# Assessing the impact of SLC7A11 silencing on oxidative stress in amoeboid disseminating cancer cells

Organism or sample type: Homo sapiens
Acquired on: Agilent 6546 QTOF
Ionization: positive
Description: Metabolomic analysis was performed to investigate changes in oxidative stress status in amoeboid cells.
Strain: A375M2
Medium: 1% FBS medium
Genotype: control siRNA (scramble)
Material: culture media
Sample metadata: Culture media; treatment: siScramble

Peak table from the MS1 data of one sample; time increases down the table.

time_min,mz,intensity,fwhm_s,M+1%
2.47,414.840,9.0e3,59,-
2.49,394.849,9.4e3,59,-
2.51,278.905,6.8e3,46,-
2.54,214.926,2.0e4,9,-
2.54,434.843,2.0e4,41,-
2.54,456.825,7.2e3,30,-
2.56,440.859,6.4e3,40,-
2.59,218.938,1.6e4,64,-
2.59,242.916,7.3e3,35,-
2.61,600.280,2.5e4,8,-
2.61,582.270,2.1e4,9,32
2.62,176.091,3.1e4,10,-
2.62,246.933,1.1e4,48,-
2.62,439.212,8.5e3,8,-
2.62,614.296,7.4e3,6,-
2.66,604.789,1.8e4,61,13
2.66,626.769,1.0e4,47,-
2.67,236.899,3.9e4,29,-
2.67,180.929,3.3e4,82,18
2.67,410.816,1.6e4,31,-
2.67,642.735,9.5e3,8,-
2.67,197.923,8.6e3,7,-
2.67,414.848,6.3e3,11,-
2.67,413.849,6.1e3,9,-
2.69,224.885,2.8e4,5,-
2.69,233.890,2.4e4,5,-
2.69,185.892,1.9e4,5,-
2.69,340.845,1.9e4,10,-
2.69,225.902,1.7e4,4,-
2.69,239.966,1.5e4,52,-
2.69,102.942,1.3e4,77,-
2.69,450.809,1.2e4,18,-
2.69,218.888,1.0e4,36,-
2.69,177.903,8.3e3,7,-
2.69,226.897,6.7e3,5,-
2.69,217.912,6.2e3,15,-
2.69,200.899,6.0e3,65,-
2.71,126.936,2.4e4,6,-
2.71,109.942,2.2e4,6,-
2.71,100.963,2.1e4,6,14
2.71,466.773,1.4e4,7,-
2.71,216.897,1.4e4,5,-
2.71,302.891,1.2e4,9,-
2.71,351.830,1.1e4,4,-
2.71,512.778,1.0e4,8,-
2.71,320.850,9.0e3,5,-
2.71,496.800,8.1e3,14,-
2.71,123.945,7.4e3,7,-
2.72,168.912,1.6e4,6,-
2.72,320.839,1.6e4,11,-
2.72,244.875,1.5e4,6,-
2.72,236.886,1.4e4,14,-
2.72,160.923,1.3e4,7,-
2.72,263.848,1.1e4,7,-
2.72,194.910,1.0e4,13,-
2.72,158.900,9.6e3,13,-
2.72,271.837,8.6e3,5,-
2.72,137.920,8.5e3,14,-
2.72,302.862,8.0e3,7,-
2.72,317.843,7.7e3,5,-
2.72,112.005,7.2e3,13,-
2.72,328.827,6.8e3,10,-
2.72,393.805,6.3e3,13,-
2.72,158.882,6.3e3,6,-
2.72,458.784,6.3e3,8,42
2.72,280.858,6.2e3,7,-
2.74,110.008,4.4e4,13,-
2.74,202.899,2.9e4,13,19
2.74,145.909,2.4e4,8,-
2.74,275.866,1.9e4,10,-
2.74,366.843,1.6e4,13,27
2.74,259.888,1.4e4,13,37
2.74,336.816,1.1e4,11,-
2.74,282.903,8.6e3,6,-
2.74,111.009,7.6e3,13,-
2.74,165.899,7.1e3,11,-
2.74,309.854,6.5e3,11,-
2.74,203.898,6.3e3,12,-
2.76,210.887,2.8e4,12,-
2.76,267.877,2.4e4,12,19
2.76,382.821,2.2e4,12,-
2.76,332.856,1.6e4,14,22
2.76,450.796,1.5e4,11,32
2.76,397.834,8.7e3,10,-
2.77,580.752,7.8e3,12,38
2.77,348.866,7.1e3,9,-
2.79,170.927,4.2e4,11,-
2.79,218.909,3.2e4,11,-
2.79,264.147,1.8e4,12,-
2.79,144.909,1.2e4,11,-
2.79,324.867,1.2e4,12,-
2.79,702.788,1.0e4,8,44
2.79,158.927,9.7e3,11,-
2.79,389.846,8.1e3,10,60
2.79,112.921,7.0e3,11,-
2.79,186.086,6.6e3,11,-
2.81,124.939,3.5e4,11,-
2.81,183.962,2.8e4,10,-
2.81,588.810,2.5e4,9,29
2.81,572.833,1.8e4,10,52
2.81,154.949,1.8e4,11,20
2.81,127.908,9.7e3,12,-
2.81,316.879,8.5e3,11,35
2.81,202.931,8.4e3,11,-
2.81,564.775,7.8e3,13,-
2.81,718.766,7.8e3,10,-
2.81,686.810,6.5e3,8,54
2.81,462.845,6.5e3,9,-
2.82,442.875,3.5e4,10,37
2.82,604.787,1.3e4,9,-
2.82,352.898,7.7e3,8,-
2.82,398.904,6.3e3,8,-
2.82,694.733,6.0e3,10,44
2.84,246.118,3.7e4,11,13
2.84,184.959,3.1e4,10,19
2.84,312.918,1.5e4,10,-
2.84,204.097,1.4e4,11,-
2.84,434.818,1.0e4,12,43
2.84,556.855,8.4e3,8,52
2.84,426.898,7.0e3,10,-
2.84,368.875,6.5e3,9,-
2.84,254.896,6.4e3,13,-
2.86,425.197,3.0e4,21,21
2.86,138.972,2.7e4,8,-
2.86,266.914,1.5e4,14,-
2.86,109.962,1.5e4,9,-
2.86,414.881,1.0e4,9,36
2.86,251.900,7.5e3,12,-
2.86,300.901,7.0e3,10,-
2.86,139.973,6.5e3,9,-
2.87,110.959,1.8e4,10,-
2.87,407.186,1.1e4,21,-
2.87,186.921,9.3e3,11,-
2.87,238.919,8.5e3,10,-
2.87,125.940,6.9e3,11,-
2.87,313.920,6.2e3,8,-
2.89,299.038,3.5e4,4,-
2.89,600.280,3.4e4,11,-
2.89,315.016,2.5e4,4,-
2.89,130.085,1.7e4,5,-
2.89,185.058,1.5e4,4,-
2.89,282.903,7.7e3,5,-
2.89,170.944,7.5e3,10,-
2.91,204.895,3.7e4,4,-
2.91,350.829,2.6e4,4,-
2.91,334.852,2.5e4,4,-
2.91,176.883,2.4e4,4,-
2.91,160.906,1.6e4,4,-
2.91,464.809,1.1e4,3,-
2.91,318.875,1.1e4,3,-
2.91,188.917,6.9e3,12,-
2.91,480.786,6.7e3,5,-
2.92,136.921,1.5e4,4,-
2.92,288.860,9.4e3,4,-
2.92,362.803,8.2e3,3,-
2.92,147.112,6.9e3,5,-
2.92,356.846,6.8e3,4,-
2.94,300.833,2.6e4,4,-
2.94,368.820,2.1e4,3,-
2.94,226.890,1.2e4,5,-
2.94,294.876,7.6e3,6,-
2.96,306.850,2.9e4,4,-
2.96,448.781,9.5e3,4,-
2.97,264.897,9.2e3,5,-
2.97,326.867,8.1e3,4,-
2.99,246.118,2.3e4,5,-
3.01,226.950,3.5e4,4,-
3.01,327.049,1.9e4,4,-
3.01,288.920,1.6e4,4,-
3.01,220.933,9.9e3,4,-
3.01,207.049,6.8e3,4,-
3.02,164.929,1.8e4,5,-
3.02,186.911,1.5e4,4,-
3.02,216.921,1.0e4,4,-
3.02,244.869,5.9e3,3,-
3.16,219.082,3.6e4,4,10
3.16,280.090,2.9e4,4,-
3.16,221.017,1.3e4,3,-
3.16,614.296,1.2e4,6,27
3.16,200.039,7.1e3,5,-
3.17,283.068,3.4e4,5,9
3.17,197.100,8.3e3,5,-
3.17,359.089,7.9e3,4,-
3.17,207.013,7.1e3,4,-
3.19,164.028,2.8e4,4,-
3.19,104.992,7.8e3,4,-
3.22,261.086,2.8e4,7,12
3.22,175.118,1.0e4,10,-
3.26,214.005,7.1e3,19,-
3.27,205.067,1.9e4,8,11
3.27,219.025,8.9e3,21,-
3.31,140.067,1.6e4,5,-
3.32,510.195,1.9e4,6,16
3.32,707.260,1.8e4,5,17
3.32,729.241,9.3e3,5,28
3.32,708.261,6.1e3,6,44
3.34,169.057,8.8e3,13,-
3.37,137.070,2.1e4,6,8
3.39,113.029,4.2e4,8,7
3.39,306.060,1.6e4,5,-
